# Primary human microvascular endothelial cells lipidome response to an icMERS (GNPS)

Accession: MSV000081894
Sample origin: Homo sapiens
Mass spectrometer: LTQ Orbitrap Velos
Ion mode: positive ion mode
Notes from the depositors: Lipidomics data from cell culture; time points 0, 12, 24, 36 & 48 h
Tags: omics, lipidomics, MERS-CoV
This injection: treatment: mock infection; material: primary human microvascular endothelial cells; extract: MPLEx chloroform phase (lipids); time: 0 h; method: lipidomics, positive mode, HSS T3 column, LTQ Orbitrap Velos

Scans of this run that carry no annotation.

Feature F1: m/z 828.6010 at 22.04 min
811.589 : 100
309.239 : 47
810.924 : 11
768.549 : 4
353.248 : 4
441.308 : 3
812.191 : 3
335.261 : 2
503.340 : 2
723.635 : 2
767.593 : 2
309.908 : 1
485.318 : 1
397.268 : 1

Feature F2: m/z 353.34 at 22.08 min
336.351 : 100
335.386 : 61
151.156 : 34
317.361 : 30
109.107 : 30
193.215 : 29
123.104 : 28
165.173 : 19
137.147 : 19
191.176 : 17
95.125 : 16
111.124 : 12
179.228 : 12
125.150 : 8

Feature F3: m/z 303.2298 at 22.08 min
303.231 : 100
201.127 : 82
173.095 : 21
177.090 : 8
149.059 : 7
219.137 : 6
191.106 : 3
135.080 : 3
175.111 : 2
149.096 : 2
187.111 : 2
215.142 : 2
285.220 : 2
233.152 : 1

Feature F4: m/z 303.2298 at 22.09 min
201.133 : 100
285.276 : 45
219.147 : 15
191.203 : 14
149.077 : 8
233.167 : 7
177.202 : 6
247.102 : 5
217.164 : 4
173.087 : 4
135.147 : 4
205.155 : 3
229.249 : 3
203.165 : 3

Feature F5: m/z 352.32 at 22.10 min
335.293 : 100
352.322 : 33
317.282 : 18
95.085 : 11
307.298 : 11
109.101 : 9
123.116 : 7
137.132 : 4
195.137 : 4
209.153 : 4
299.273 : 4
149.132 : 3
223.169 : 3
289.288 : 3

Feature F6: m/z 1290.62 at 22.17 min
1220.771 : 100
1015.445 : 36
1187.415 : 27
1272.963 : 27
960.662 : 26
1154.557 : 25
1213.859 : 23
1163.022 : 22
1258.375 : 21
1208.131 : 20
1274.053 : 19
1227.884 : 19
1250.137 : 18
481.384 : 16

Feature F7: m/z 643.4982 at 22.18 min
643.499 : 100
531.374 : 77
445.314 : 71
557.438 : 31
489.377 : 20
475.311 : 13
377.252 : 12
378.259 : 7
501.376 : 6
140.106 : 6
458.321 : 2
402.260 : 2
587.438 : 2
514.383 : 2

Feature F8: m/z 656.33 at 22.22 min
269.246 : 100
133.086 : 28
377.261 : 20
376.258 : 19
611.322 : 13
611.421 : 11
309.274 : 10
541.368 : 10
177.111 : 9
184.074 : 6
297.711 : 4
507.981 : 4
110.908 : 4
270.958 : 4

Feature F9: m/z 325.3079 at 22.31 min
109.101 : 100
123.116 : 98
95.085 : 56
151.147 : 49
137.132 : 49
97.100 : 41
111.116 : 40
165.163 : 32
135.080 : 29
121.101 : 27
149.132 : 27
163.147 : 24
135.116 : 21
177.163 : 18

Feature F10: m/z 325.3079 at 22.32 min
307.270 : 100
289.256 : 41
298.325 : 34
165.140 : 16
151.189 : 14
109.069 : 12
191.176 : 8
179.156 : 7
137.104 : 7
251.181 : 6
111.136 : 6
308.274 : 6
205.154 : 6
95.095 : 5

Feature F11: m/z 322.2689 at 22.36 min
304.316 : 100
305.224 : 42
219.987 : 37
210.213 : 12
238.271 : 11
266.281 : 10
287.162 : 10
123.095 : 7
209.168 : 7
182.185 : 6
124.156 : 6
248.238 : 5
220.928 : 5
206.234 : 5

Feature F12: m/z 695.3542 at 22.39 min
678.531 : 100
686.817 : 60
677.568 : 29
635.480 : 23
639.544 : 7
475.314 : 6
283.294 : 6
665.235 : 6
637.549 : 5
307.366 : 5
506.321 : 5
445.864 : 4
311.328 : 4
657.676 : 4

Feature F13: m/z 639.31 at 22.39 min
583.246 : 100
527.184 : 29
582.243 : 21
639.310 : 16
526.182 : 14
394.088 : 8
395.090 : 7
369.181 : 5
393.085 : 4
611.324 : 4
337.022 : 3
338.026 : 3
471.121 : 3
525.178 : 2

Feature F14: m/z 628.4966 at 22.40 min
133.085 : 100
177.111 : 30
583.514 : 12
117.090 : 9
97.101 : 5
131.070 : 4
283.263 : 4
111.116 : 4
221.138 : 4
342.214 : 3
284.265 : 3
285.279 : 3
197.225 : 2
343.216 : 2

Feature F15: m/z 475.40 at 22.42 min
419.165 : 100
363.250 : 40
321.234 : 12
457.330 : 9
460.348 : 8
364.296 : 6
466.476 : 4
419.832 : 4
403.320 : 3
401.211 : 2
209.221 : 2
458.279 : 2
322.261 : 1
461.424 : 1

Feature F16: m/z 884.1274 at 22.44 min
510.136 : 100
528.112 : 19
340.037 : 16
867.022 : 14
854.251 : 7
283.210 : 3
227.214 : 3
865.700 : 2
623.686 : 2
482.205 : 2
255.297 : 2
867.708 : 1
624.630 : 1
797.708 : 1

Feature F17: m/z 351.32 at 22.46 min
333.316 : 100
239.223 : 75
293.265 : 21
334.297 : 14
315.389 : 13
191.201 : 11
295.315 : 10
127.073 : 9
137.119 : 6
205.202 : 5
305.344 : 5
225.207 : 5
277.338 : 4
251.259 : 4

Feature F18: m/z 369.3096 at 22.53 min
131.050 : 100
351.284 : 57
114.063 : 30
113.092 : 19
247.158 : 14
313.260 : 11
309.385 : 8
352.366 : 7
333.304 : 6
267.259 : 5
327.303 : 4
285.172 : 4
281.215 : 4
295.167 : 3

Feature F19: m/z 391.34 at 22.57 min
195.118 : 100
373.303 : 38
285.269 : 29
133.090 : 23
279.102 : 20
391.343 : 19
177.101 : 19
89.064 : 18
149.039 : 14
329.244 : 11
151.129 : 7
347.211 : 6
191.150 : 5
303.346 : 5

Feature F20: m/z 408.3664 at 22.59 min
391.311 : 100
390.304 : 25
335.349 : 7
372.458 : 2
350.386 : 2
348.278 : 1
351.434 : 1
349.230 : 1

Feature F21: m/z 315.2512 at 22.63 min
199.063 : 100
101.030 : 75
99.109 : 45
217.109 : 18
297.280 : 8
231.170 : 5
241.203 : 2
298.343 : 2
296.331 : 2
259.312 : 2
203.166 : 1
189.116 : 1
279.287 : 1
197.220 : 1

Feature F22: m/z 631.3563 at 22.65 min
613.484 : 100
614.527 : 31
518.404 : 13
546.390 : 13
573.456 : 7
342.372 : 7
612.607 : 6
519.493 : 5
585.557 : 5
341.370 : 5
622.392 : 4
492.431 : 3

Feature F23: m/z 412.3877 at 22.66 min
394.358 : 100
376.346 : 75
395.279 : 70
377.277 : 19
130.091 : 19
356.359 : 16
227.085 : 13
393.403 : 13
141.116 : 12
352.330 : 10
349.402 : 10
239.164 : 9
367.295 : 9
283.302 : 9

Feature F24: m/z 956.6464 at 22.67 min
309.277 : 100
227.200 : 23
171.137 : 20
133.085 : 4
99.043 : 3
199.168 : 3
111.044 : 2
155.070 : 2
95.085 : 2
310.281 : 1
109.101 : 1
97.101 : 1

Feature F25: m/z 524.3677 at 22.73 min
506.380 : 100
184.082 : 26
469.151 : 23
507.499 : 2

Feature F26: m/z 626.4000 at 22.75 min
609.362 : 100
341.214 : 26
553.333 : 12
283.252 : 11
581.547 : 3
339.315 : 3
514.498 : 3
285.237 : 2
607.853 : 2
340.341 : 2
309.220 : 2
601.823 : 2
552.610 : 1
591.464 : 1

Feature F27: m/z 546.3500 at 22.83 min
487.361 : 100
529.440 : 17
528.447 : 12
486.747 : 4
488.390 : 4
427.292 : 3
511.544 : 3
537.757 : 2
405.318 : 2
501.410 : 2
434.398 : 2
265.207 : 2
510.672 : 2
538.474 : 1

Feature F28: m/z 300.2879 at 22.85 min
300.288 : 100
283.262 : 85
282.278 : 29
95.085 : 10
239.236 : 8
109.100 : 8
123.116 : 5
97.101 : 3
137.132 : 3
272.292 : 2
221.226 : 2
125.132 : 2
270.276 : 1
151.147 : 1

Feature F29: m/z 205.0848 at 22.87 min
149.046 : 100
135.126 : 26
187.228 : 13
161.177 : 2
202.187 : 2
111.121 : 1
123.126 : 1
159.117 : 1
133.115 : 1

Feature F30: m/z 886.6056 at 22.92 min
869.681 : 100
283.278 : 37
869.024 : 13
587.435 : 4
543.346 : 2
825.767 : 2
283.892 : 2
781.743 : 1

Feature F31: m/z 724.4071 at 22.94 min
715.851 : 100
707.623 : 83
706.754 : 41
309.337 : 37
716.683 : 26
672.357 : 24
310.385 : 21
590.837 : 21
694.345 : 18
690.596 : 16
689.543 : 16
679.616 : 16
661.417 : 15
687.058 : 14

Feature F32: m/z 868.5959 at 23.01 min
309.277 : 100
227.199 : 34
171.137 : 30
133.085 : 4
199.168 : 4
99.043 : 3
111.043 : 3
155.070 : 3
95.085 : 2
125.059 : 2
109.101 : 1
97.100 : 1

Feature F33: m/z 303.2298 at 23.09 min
201.111 : 100
285.240 : 18
219.197 : 11
191.084 : 11
233.193 : 8
149.133 : 6
247.193 : 5
177.172 : 5
107.131 : 4
217.205 : 3
205.122 : 3
163.131 : 3
245.194 : 3
135.132 : 2

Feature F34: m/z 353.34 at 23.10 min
335.326 : 100
151.149 : 86
336.278 : 79
317.309 : 71
193.193 : 68
109.087 : 66
123.115 : 59
165.134 : 49
137.123 : 42
191.183 : 41
111.091 : 27
95.070 : 25
309.262 : 25
179.140 : 25

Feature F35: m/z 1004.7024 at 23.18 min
987.753 : 100
309.266 : 55
353.292 : 8
986.763 : 7
441.264 : 6
335.285 : 4
679.446 : 4
485.374 : 2
397.286 : 2
943.801 : 2
309.918 : 2
944.791 : 2
899.790 : 2
529.332 : 2

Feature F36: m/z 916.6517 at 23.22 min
899.649 : 100
309.281 : 50
856.698 : 10
637.362 : 9
441.302 : 6
353.227 : 5
855.676 : 4
335.397 : 3
591.375 : 3
227.218 : 3
485.326 : 2
397.304 : 2
811.739 : 2
900.365 : 2

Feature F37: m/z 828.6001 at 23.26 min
811.610 : 100
309.276 : 51
810.937 : 11
353.252 : 4
441.454 : 4
768.601 : 4
767.622 : 2
309.894 : 2
335.365 : 2
723.613 : 2
397.243 : 1
485.364 : 1
503.318 : 1
819.591 : 1

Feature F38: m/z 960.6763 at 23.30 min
943.659 : 100
309.268 : 45
900.680 : 14
353.300 : 6
441.293 : 6
899.709 : 4
335.303 : 3
635.424 : 2
485.438 : 2
397.353 : 2
529.414 : 2
661.547 : 1
227.162 : 1
855.820 : 1

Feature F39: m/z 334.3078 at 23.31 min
334.308 : 100
166.158 : 77
180.174 : 73
109.101 : 36
95.085 : 33
127.111 : 27
141.127 : 26
123.116 : 26
316.299 : 24
155.143 : 20
306.315 : 18
169.158 : 17
194.153 : 17
208.169 : 16

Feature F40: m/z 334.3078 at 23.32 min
316.294 : 100
208.152 : 26
194.207 : 24
141.119 : 12
180.190 : 9
127.123 : 8
246.223 : 6
218.215 : 5
222.261 : 4
236.219 : 4
234.194 : 4
204.210 : 4
123.151 : 4
168.171 : 4

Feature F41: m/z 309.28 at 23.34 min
291.300 : 100
273.281 : 18
165.143 : 18
183.149 : 10
225.210 : 10
179.184 : 9
207.123 : 9
151.133 : 9
211.147 : 8
253.213 : 8
123.088 : 8
137.083 : 7
109.075 : 7
193.173 : 7

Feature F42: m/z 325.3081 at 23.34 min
109.101 : 100
123.116 : 98
95.085 : 72
137.132 : 53
97.100 : 51
151.147 : 43
111.116 : 42
121.101 : 36
135.080 : 28
135.116 : 25
282.314 : 25
149.132 : 24
165.163 : 23
163.148 : 21

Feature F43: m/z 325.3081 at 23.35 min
307.281 : 100
289.286 : 29
298.306 : 14
165.128 : 11
151.190 : 9
308.335 : 7
137.104 : 6
191.158 : 6
111.129 : 5
267.255 : 5
179.137 : 5
269.185 : 5
125.156 : 4
183.212 : 4

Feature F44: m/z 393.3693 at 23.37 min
375.315 : 100
376.247 : 55
337.048 : 44
151.163 : 10
357.331 : 9
109.091 : 8
165.124 : 5
191.172 : 5
347.353 : 5
233.189 : 5
281.174 : 4
193.189 : 4
338.013 : 4
319.348 : 3

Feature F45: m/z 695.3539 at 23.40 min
678.517 : 100
686.865 : 89
635.497 : 49
677.855 : 41
311.354 : 16
639.404 : 9
665.352 : 9
637.505 : 8
687.528 : 8
506.390 : 7
642.886 : 6
283.221 : 6
676.811 : 6
649.444 : 5

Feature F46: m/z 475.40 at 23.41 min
419.196 : 100
363.267 : 69
321.294 : 18
460.348 : 18
364.224 : 8
457.373 : 7
403.370 : 6
420.025 : 4
461.399 : 4
209.128 : 3
458.284 : 3
401.239 : 3
322.262 : 2
404.405 : 2

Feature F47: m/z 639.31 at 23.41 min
583.246 : 100
527.184 : 35
582.243 : 22
526.182 : 15
639.309 : 14
394.088 : 10
395.090 : 9
393.084 : 6
337.022 : 4
338.026 : 4
471.122 : 4
339.027 : 3
470.119 : 2
525.178 : 2

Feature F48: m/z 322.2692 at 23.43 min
304.254 : 100
220.188 : 33
305.198 : 32
209.194 : 16
286.299 : 14
287.116 : 12
210.175 : 12
276.275 : 8
247.245 : 8
238.161 : 8
109.131 : 7
206.215 : 7
208.209 : 7
252.251 : 6

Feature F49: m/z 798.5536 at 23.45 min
781.666 : 100
283.286 : 26
780.981 : 11
543.471 : 2
763.528 : 1

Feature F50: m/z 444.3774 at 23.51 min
426.379 : 100
427.263 : 99
318.358 : 70
399.413 : 24
435.496 : 20
236.203 : 20
381.443 : 19
237.238 : 18
389.362 : 18
317.286 : 17
409.438 : 13
387.686 : 13
257.318 : 10
398.391 : 10

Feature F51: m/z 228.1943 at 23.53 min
175.147 : 100
210.184 : 63
193.158 : 62
95.085 : 53
228.195 : 51
109.101 : 51
211.169 : 28
97.100 : 20
133.101 : 16
151.147 : 15
119.085 : 13
147.116 : 12
137.096 : 12
149.132 : 8

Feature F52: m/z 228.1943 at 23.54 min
211.184 : 100
193.176 : 89
175.172 : 37
210.234 : 14
97.116 : 3
151.172 : 3
211.802 : 2
129.107 : 2
147.174 : 2
111.148 : 2
127.149 : 1
133.148 : 1
119.161 : 1

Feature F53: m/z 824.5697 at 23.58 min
309.277 : 100
227.200 : 38
171.137 : 36
133.085 : 5
199.168 : 4
155.070 : 3
99.043 : 3
111.044 : 3

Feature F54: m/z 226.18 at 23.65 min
208.201 : 100
209.172 : 60
191.165 : 38
173.165 : 37
163.165 : 4
190.237 : 2
180.211 : 1
125.114 : 1

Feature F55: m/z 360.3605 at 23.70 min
360.361 : 100
268.299 : 26
91.054 : 13
262.215 : 1

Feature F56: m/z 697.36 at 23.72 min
309.277 : 100
310.281 : 68
133.085 : 13
177.111 : 3
353.303 : 2
199.132 : 1
102.127 : 1

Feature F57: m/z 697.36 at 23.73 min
680.591 : 100
679.692 : 49
309.326 : 30
310.319 : 23
637.489 : 11
678.597 : 3
610.536 : 3
636.863 : 3
639.612 : 2
340.052 : 2
283.299 : 2
638.368 : 2
689.173 : 1
592.571 : 1

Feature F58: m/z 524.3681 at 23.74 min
469.116 : 100
239.046 : 27
184.073 : 14
413.053 : 9
337.022 : 9
104.106 : 5
393.085 : 5
227.046 : 4
283.108 : 4
141.069 : 4
295.108 : 3
185.076 : 3
313.118 : 2
159.080 : 2

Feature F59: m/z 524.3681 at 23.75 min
469.146 : 100
506.415 : 66
184.096 : 16
507.374 : 6
239.053 : 3
413.044 : 2

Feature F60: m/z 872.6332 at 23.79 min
309.277 : 100
133.085 : 11
227.200 : 5
310.281 : 4
171.137 : 4
177.111 : 2
353.304 : 2
335.293 : 1

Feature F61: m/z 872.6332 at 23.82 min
855.664 : 100
309.267 : 56
855.008 : 12
441.278 : 5
353.248 : 5
811.605 : 3
335.286 : 3
687.663 : 3
812.690 : 2
309.930 : 2
485.275 : 2
547.340 : 2
397.253 : 2
767.579 : 2

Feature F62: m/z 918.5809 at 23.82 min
581.240 : 100
637.303 : 31
525.177 : 24
918.581 : 18
310.281 : 13
309.278 : 13
227.200 : 10
171.137 : 9
393.085 : 7
311.283 : 4
599.809 : 4
228.203 : 4
133.085 : 3
337.023 : 3

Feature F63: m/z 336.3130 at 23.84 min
336.311 : 100
224.186 : 48
112.061 : 46
319.298 : 5
301.288 : 3
109.101 : 2
95.085 : 2
163.015 : 1
97.100 : 1
123.116 : 1
135.116 : 1
121.100 : 1
137.132 : 1
149.132 : 1

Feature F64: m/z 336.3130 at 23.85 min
224.167 : 100
319.328 : 54
112.075 : 25
301.323 : 20
318.333 : 7
163.080 : 3
224.775 : 2
240.229 : 2
83.058 : 2
226.215 : 2
212.225 : 2
252.297 : 2
266.292 : 2
254.298 : 2

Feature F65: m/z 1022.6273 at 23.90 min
1004.880 : 100
1005.682 : 89
309.360 : 59
967.480 : 54
838.027 : 46
984.130 : 44
711.012 : 40
353.337 : 40
920.922 : 40
688.982 : 39
659.003 : 38
346.749 : 34
604.473 : 32
654.685 : 31

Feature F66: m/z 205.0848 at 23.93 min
149.109 : 100
135.180 : 29
187.240 : 16
163.190 : 9
121.133 : 7
95.096 : 5
123.151 : 3
111.110 : 1

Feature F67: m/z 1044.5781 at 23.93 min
227.200 : 100
171.137 : 78
309.278 : 41
283.262 : 22
199.132 : 15
133.084 : 7
656.608 : 5
275.004 : 5
94.118 : 5
592.029 : 5
373.693 : 4
888.657 : 4
1002.982 : 4
791.402 : 4

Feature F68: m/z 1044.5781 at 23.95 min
1027.717 : 100
309.372 : 23
1027.079 : 16
1009.551 : 16
877.528 : 10
283.257 : 8
593.498 : 7
759.570 : 5
984.924 : 5
983.929 : 5
475.239 : 4
325.306 : 4
891.470 : 4
875.020 : 3

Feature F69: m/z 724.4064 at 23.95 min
309.277 : 100
297.277 : 22
310.281 : 11
184.073 : 9
133.085 : 8
215.126 : 8
283.264 : 5
109.101 : 4
95.085 : 4
227.202 : 3
673.315 : 3
253.763 : 3
94.897 : 3
151.017 : 3

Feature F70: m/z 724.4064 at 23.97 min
309.299 : 100
707.569 : 79
310.198 : 30
706.571 : 24
679.627 : 22
661.473 : 16
637.441 : 15
716.023 : 15
364.339 : 14
688.312 : 13
689.619 : 11
297.308 : 7
664.690 : 7
666.558 : 6

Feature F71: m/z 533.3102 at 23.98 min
515.453 : 100
420.356 : 66
421.419 : 39
405.419 : 25
516.388 : 20
419.336 : 17
475.524 : 16
524.940 : 15
497.465 : 13
514.592 : 12
392.401 : 11
473.430 : 11
378.342 : 9
407.356 : 8

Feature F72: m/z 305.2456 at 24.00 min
305.246 : 100
175.111 : 43
151.075 : 31
135.080 : 29
165.090 : 25
149.095 : 12
203.142 : 8
109.101 : 6
179.106 : 5
147.080 : 5
161.095 : 4
177.127 : 4
217.157 : 4
189.127 : 4

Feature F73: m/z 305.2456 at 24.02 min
175.099 : 100
287.237 : 87
135.026 : 33
149.082 : 28
165.096 : 27
151.065 : 24
177.127 : 21
203.133 : 16
163.052 : 13
259.219 : 13
231.163 : 10
217.247 : 8
179.088 : 7
221.190 : 6

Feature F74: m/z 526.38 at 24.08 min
184.073 : 100
185.076 : 38
104.106 : 36
186.077 : 27
470.119 : 12
105.110 : 10
465.233 : 7
508.365 : 6
526.374 : 4
124.999 : 3
239.045 : 3
343.310 : 3
240.049 : 3
469.114 : 2

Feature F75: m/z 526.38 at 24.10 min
508.427 : 100
184.068 : 13
509.435 : 9
470.137 : 8
185.064 : 6
465.343 : 5
517.759 : 5
463.394 : 4
481.419 : 3
186.176 : 3
506.396 : 2
518.472 : 2
469.183 : 2
466.438 : 1

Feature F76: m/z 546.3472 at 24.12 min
487.342 : 100
528.547 : 25
529.442 : 22
511.443 : 6
427.363 : 5
510.512 : 5
516.407 : 3
210.262 : 3
535.268 : 2
459.426 : 2
501.494 : 2
490.232 : 2
527.461 : 2
512.545 : 1

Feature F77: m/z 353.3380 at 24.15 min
109.101 : 100
123.116 : 85
151.147 : 71
111.116 : 55
137.132 : 49
97.100 : 45
95.085 : 42
191.179 : 35
149.132 : 29
165.163 : 20
125.132 : 17
127.111 : 17
193.194 : 16
177.163 : 13

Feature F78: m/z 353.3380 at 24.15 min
335.354 : 100
151.168 : 89
109.130 : 75
193.224 : 71
317.364 : 67
123.153 : 62
165.177 : 46
137.148 : 44
191.194 : 44
95.118 : 31
179.204 : 28
309.380 : 22
233.255 : 20
275.292 : 17

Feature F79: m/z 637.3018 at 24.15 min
581.240 : 100
525.178 : 36
637.300 : 18
393.085 : 16
337.022 : 7
469.115 : 5
353.186 : 3
147.116 : 1
239.046 : 1
184.073 : 1
295.108 : 1
449.146 : 1

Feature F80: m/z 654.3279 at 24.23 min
637.443 : 100
636.756 : 11
283.281 : 8
598.442 : 7
596.557 : 6
311.341 : 3
310.364 : 3
609.426 : 2
341.209 : 2
199.105 : 2
595.574 : 2
581.457 : 1
591.556 : 1
369.290 : 1

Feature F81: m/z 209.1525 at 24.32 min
191.113 : 100
173.177 : 48
149.065 : 35
167.084 : 23
163.164 : 11
95.083 : 8
192.165 : 7
147.116 : 5
166.155 : 5
151.173 : 4
139.175 : 4
109.144 : 3
133.130 : 2
131.147 : 2

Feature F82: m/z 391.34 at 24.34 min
195.119 : 100
285.251 : 25
133.046 : 23
373.284 : 21
89.037 : 18
177.082 : 17
279.094 : 14
148.986 : 11
347.219 : 8
329.309 : 7
151.096 : 6
303.275 : 4
167.012 : 4
335.213 : 4

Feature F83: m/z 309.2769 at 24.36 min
309.277 : 100
109.101 : 7
137.132 : 6
123.116 : 6
291.267 : 6
95.085 : 5
183.137 : 5
97.101 : 4
113.059 : 3
111.116 : 3
151.148 : 3
165.163 : 3
179.179 : 2
155.106 : 2

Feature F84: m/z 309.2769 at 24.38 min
291.288 : 100
165.143 : 19
273.250 : 16
263.279 : 14
225.148 : 12
179.120 : 11
183.143 : 11
207.167 : 9
151.144 : 9
137.166 : 9
211.195 : 8
109.100 : 7
193.248 : 7
253.170 : 6

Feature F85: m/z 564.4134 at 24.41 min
480.368 : 100
547.424 : 52
564.416 : 45
508.348 : 42
546.634 : 12
309.286 : 9
481.330 : 9
282.277 : 4
509.374 : 3
424.316 : 2
283.269 : 2
462.285 : 2
545.777 : 1
555.561 : 1

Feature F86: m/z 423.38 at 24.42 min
405.371 : 100
109.101 : 36
151.148 : 29
123.116 : 25
387.361 : 20
95.085 : 14
137.132 : 14
97.101 : 13
111.116 : 12
163.148 : 12
191.179 : 10
111.080 : 9
165.163 : 8
149.132 : 8

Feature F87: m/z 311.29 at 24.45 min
293.235 : 100
275.259 : 50
191.169 : 16
151.130 : 14
123.097 : 12
97.103 : 12
109.078 : 11
165.177 : 8
167.152 : 8
125.091 : 8
95.132 : 7
179.154 : 6
111.122 : 6
255.210 : 5

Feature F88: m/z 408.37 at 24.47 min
391.353 : 100
250.156 : 12
221.126 : 9
266.177 : 7
362.313 : 7
363.287 : 5
406.308 : 4
249.143 : 3
220.114 : 2
350.328 : 2
222.181 : 2
372.395 : 2
389.432 : 2
334.135 : 2

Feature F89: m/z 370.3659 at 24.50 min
352.373 : 100
353.278 : 50
324.226 : 10
310.327 : 6
314.201 : 5
106.128 : 3
325.318 : 3
131.124 : 2
335.341 : 2
256.188 : 2
354.065 : 2
282.258 : 2
132.127 : 2
355.189 : 2

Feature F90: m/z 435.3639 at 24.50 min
133.085 : 100
177.111 : 19
239.148 : 16
151.096 : 8
195.122 : 8
97.100 : 6
109.101 : 5
111.116 : 5
123.116 : 5
417.372 : 4
117.090 : 3
95.085 : 3
137.132 : 3
323.103 : 3

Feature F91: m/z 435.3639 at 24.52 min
239.115 : 100
133.039 : 50
285.242 : 49
329.263 : 38
417.363 : 26
177.108 : 20
391.332 : 13
435.365 : 11
347.300 : 10
221.103 : 8
241.225 : 7
379.240 : 5
151.067 : 5
125.124 : 3
